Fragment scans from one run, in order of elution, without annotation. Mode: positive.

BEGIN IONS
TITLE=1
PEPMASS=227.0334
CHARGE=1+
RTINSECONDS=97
69.0702 47
86.0965 849
162.0549 999
163.0586 57
190.0503 56
END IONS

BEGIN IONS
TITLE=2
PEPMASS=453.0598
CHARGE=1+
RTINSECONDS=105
220.0285 52
238.0384 169
246.0075 53
256.0494 127
264.0178 962
282.0282 999
283.0310 48
453.0607 292
END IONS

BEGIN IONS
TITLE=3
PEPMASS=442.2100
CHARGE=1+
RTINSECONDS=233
145.0284 254
177.0546 999
178.0580 158
248.1275 41
265.1545 234
266.1578 47
END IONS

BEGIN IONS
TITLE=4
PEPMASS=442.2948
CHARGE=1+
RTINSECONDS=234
145.0284 248
146.0318 49
177.0547 999
178.0582 268
206.1181 48
265.1545 208
266.1572 90
442.2959 773
END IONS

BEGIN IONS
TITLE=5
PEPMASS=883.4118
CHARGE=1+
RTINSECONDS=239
72.0811 113
137.0597 177
201.0546 146
256.0604 123
291.0648 128
298.1069 114
315.1337 103
323.0912 999
422.1597 115
439.1862 184
END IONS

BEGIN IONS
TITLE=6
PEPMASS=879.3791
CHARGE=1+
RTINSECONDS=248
145.0284 260
177.0547 999
248.1280 59
291.0636 59
323.0911 295
411.1918 66
439.1863 169
END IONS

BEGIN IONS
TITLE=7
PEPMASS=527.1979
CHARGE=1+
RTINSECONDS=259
185.0412 45
315.0488 103
331.0811 999
332.0849 88
365.2646 76
393.2091 132
411.2208 308
429.2316 159
447.2398 133
527.2022 126
END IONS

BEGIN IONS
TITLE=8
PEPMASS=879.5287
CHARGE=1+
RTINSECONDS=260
70.0655 50
137.0596 52
145.0281 167
177.0543 524
323.0912 91
355.2635 999
356.2654 55
373.2747 363
439.1858 66
608.0632 55
END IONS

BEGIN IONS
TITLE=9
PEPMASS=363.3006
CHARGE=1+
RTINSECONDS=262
70.0654 386
72.0811 999
81.0701 246
93.0698 246
95.0854 239
107.0854 205
145.1008 175
345.2065 165
346.2727 465
363.3029 967
END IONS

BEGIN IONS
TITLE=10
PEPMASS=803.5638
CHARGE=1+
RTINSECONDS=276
159.1170 72
281.2258 42
323.2362 98
341.2474 999
342.2510 445
343.2552 75
355.2630 80
359.2585 261
360.2619 121
END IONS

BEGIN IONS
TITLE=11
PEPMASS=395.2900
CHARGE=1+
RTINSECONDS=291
81.0699 239
95.0857 390
129.0696 256
157.1012 229
159.1168 237
209.1324 232
211.1475 550
253.1946 261
377.2822 243
395.2936 999
END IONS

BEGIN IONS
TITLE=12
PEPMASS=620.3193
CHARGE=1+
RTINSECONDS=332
230.0424 999
413.2665 123
620.3197 132
END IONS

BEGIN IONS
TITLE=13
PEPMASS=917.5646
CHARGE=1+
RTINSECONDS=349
62.0604 183
299.2574 999
306.2766 180
379.2221 58
440.2779 170
684.8680 49
691.0738 41
END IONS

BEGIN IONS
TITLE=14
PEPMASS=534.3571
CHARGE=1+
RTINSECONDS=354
147.1167 60
175.1119 93
213.9559 79
283.1690 999
284.1714 81
339.2335 130
534.3591 292
END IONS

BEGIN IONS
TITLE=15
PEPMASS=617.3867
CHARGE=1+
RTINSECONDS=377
63.8956 43
216.8278 59
274.2489 61
277.0891 999
332.3328 57
365.9150 61
412.9916 64
525.3366 286
617.3879 819
END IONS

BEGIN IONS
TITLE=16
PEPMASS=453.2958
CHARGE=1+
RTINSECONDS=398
95.0856 52
109.1012 45
115.0365 999
123.0442 47
280.3005 169
298.3119 102
317.2451 289
318.2495 85
361.2723 49
END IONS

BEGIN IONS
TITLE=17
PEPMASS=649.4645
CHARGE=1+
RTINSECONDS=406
96.8682 19
142.0762 17
155.0102 70
211.0360 31
335.2200 209
336.2188 28
337.2340 220
649.4654 999
END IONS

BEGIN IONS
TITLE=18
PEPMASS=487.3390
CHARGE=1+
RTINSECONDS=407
63.0847 10
120.0032 17
337.2710 206
338.2715 63
487.3344 999
END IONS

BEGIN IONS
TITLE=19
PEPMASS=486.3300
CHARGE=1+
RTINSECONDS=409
123.0439 48
337.2711 828
338.2758 47
486.3310 999
END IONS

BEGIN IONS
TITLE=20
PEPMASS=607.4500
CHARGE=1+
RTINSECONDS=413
86.0965 41
104.1070 558
311.2189 999
312.2213 50
319.2234 219
607.4565 54
END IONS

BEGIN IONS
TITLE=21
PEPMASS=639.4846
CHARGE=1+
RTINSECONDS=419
321.2091 572
339.2209 999
340.2227 69
357.2318 744
375.2415 61
380.2514 59
381.7407 41
639.4805 165
END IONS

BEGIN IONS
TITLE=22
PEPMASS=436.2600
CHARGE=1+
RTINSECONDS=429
150.0650 47
273.1822 842
274.1859 64
371.1865 69
436.2580 999
END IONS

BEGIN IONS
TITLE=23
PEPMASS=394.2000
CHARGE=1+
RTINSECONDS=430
57.0703 46
81.0698 46
123.0439 238
351.1617 195
353.1765 352
354.1808 48
369.1735 79
371.1879 999
372.1899 118
375.2896 69
END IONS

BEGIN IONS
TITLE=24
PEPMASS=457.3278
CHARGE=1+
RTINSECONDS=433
81.0700 12
133.1003 13
165.0543 56
165.0906 51
181.0860 102
199.0723 12
321.2762 241
322.2791 125
338.8242 13
457.3275 999
END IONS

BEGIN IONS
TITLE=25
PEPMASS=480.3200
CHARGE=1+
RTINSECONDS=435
104.1068 32
126.0216 97
317.2448 794
318.2485 53
480.3210 999
END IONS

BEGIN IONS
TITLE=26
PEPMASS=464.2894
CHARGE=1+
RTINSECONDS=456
172.0489 57
192.1109 20
259.1652 19
315.2296 419
316.2326 17
324.2997 18
395.2453 18
464.2885 999
END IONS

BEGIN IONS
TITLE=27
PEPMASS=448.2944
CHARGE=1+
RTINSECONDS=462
299.2340 658
364.2379 51
448.2944 999
END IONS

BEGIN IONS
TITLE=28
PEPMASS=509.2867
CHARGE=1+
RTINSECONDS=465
82.0905 14
85.0296 13
104.1069 28
124.1343 14
143.0876 15
176.1238 14
191.9817 15
373.2109 107
494.7900 16
509.2867 999
END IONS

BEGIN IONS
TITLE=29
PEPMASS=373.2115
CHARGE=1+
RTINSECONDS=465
113.0308 23
130.0744 21
333.2402 251
373.2113 999
END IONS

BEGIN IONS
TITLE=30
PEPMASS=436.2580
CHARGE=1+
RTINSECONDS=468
112.9998 150
163.0736 52
169.0257 80
287.1978 939
288.2002 56
436.2582 999
END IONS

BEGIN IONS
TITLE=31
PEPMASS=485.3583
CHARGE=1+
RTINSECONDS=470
90.9767 18
321.2765 362
322.2803 135
349.2113 76
444.2108 16
475.9081 17
485.3591 999
END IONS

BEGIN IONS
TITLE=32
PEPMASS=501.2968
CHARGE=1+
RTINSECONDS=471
158.1855 30
181.8476 27
246.0858 27
465.3247 28
501.2958 999
END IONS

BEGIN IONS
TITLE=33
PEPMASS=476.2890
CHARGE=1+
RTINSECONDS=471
61.0038 59
86.9381 59
95.1223 59
186.0656 80
211.2674 69
251.0465 84
307.1078 115
313.2128 668
476.2885 999
END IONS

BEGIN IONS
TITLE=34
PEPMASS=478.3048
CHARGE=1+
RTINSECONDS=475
62.9821 30
95.0856 21
120.0810 31
186.0656 40
187.0731 26
192.1122 41
315.2291 453
316.2344 23
447.2280 72
478.3054 999
END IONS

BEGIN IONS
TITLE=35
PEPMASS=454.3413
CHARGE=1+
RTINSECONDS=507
50.0333 13
50.9878 14
62.9272 14
172.0490 145
305.2811 98
331.7296 18
336.9132 20
368.4285 18
454.3417 999
END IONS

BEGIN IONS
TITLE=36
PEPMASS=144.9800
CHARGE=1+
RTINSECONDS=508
62.9294 190
103.9556 106
121.9661 999
144.9820 52
END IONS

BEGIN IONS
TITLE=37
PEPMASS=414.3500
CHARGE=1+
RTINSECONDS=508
69.0700 65
150.0671 193
151.0754 999
165.0910 98
177.0910 96
191.1066 291
205.1220 71
414.3489 516
END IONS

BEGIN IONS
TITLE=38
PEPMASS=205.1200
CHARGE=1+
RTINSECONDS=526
72.9373 111
113.9637 999
131.9742 498
154.9901 77
205.1229 63
END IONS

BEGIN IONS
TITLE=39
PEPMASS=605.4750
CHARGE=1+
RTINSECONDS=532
307.2244 511
321.2399 223
483.7449 29
582.2585 32
605.4750 999
END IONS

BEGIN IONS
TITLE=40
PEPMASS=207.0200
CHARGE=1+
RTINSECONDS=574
115.9641 999
116.9726 45
133.9746 340
156.9907 59
165.9908 56
184.0013 108
END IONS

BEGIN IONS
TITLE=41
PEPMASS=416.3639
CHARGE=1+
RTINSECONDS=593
90.1208 40
93.9447 45
150.0678 279
151.0756 999
152.0786 503
167.8887 42
191.1066 283
192.1093 207
204.2083 42
413.1460 46
END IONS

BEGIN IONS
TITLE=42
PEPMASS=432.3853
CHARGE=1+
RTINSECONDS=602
130.8815 40
164.0832 428
165.0910 999
166.0945 562
167.0966 57
205.1226 60
206.1266 63
432.3853 272
END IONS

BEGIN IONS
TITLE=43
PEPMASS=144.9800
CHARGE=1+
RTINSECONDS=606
62.9295 191
103.9558 110
121.9661 999
144.9825 63
END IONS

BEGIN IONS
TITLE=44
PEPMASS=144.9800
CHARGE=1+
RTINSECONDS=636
62.9295 256
103.9555 124
120.9651 45
121.9660 999
END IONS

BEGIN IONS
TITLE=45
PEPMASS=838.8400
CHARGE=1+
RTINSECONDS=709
90.9766 375
158.9642 511
226.9515 999
362.9274 181
430.9148 90
END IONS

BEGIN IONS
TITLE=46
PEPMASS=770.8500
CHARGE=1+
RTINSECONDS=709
90.9765 482
91.9147 54
142.0480 42
158.9640 606
226.9514 999
362.9263 89
500.4297 41
END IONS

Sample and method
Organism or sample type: Homo sapiens
Acquired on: Q Exactive
Preparation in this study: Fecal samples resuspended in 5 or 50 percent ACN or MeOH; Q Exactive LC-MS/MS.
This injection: extract: 50% acetonitrile; material: feces
Dataset: Fecal characterization test dataset
Tags: feces
Repository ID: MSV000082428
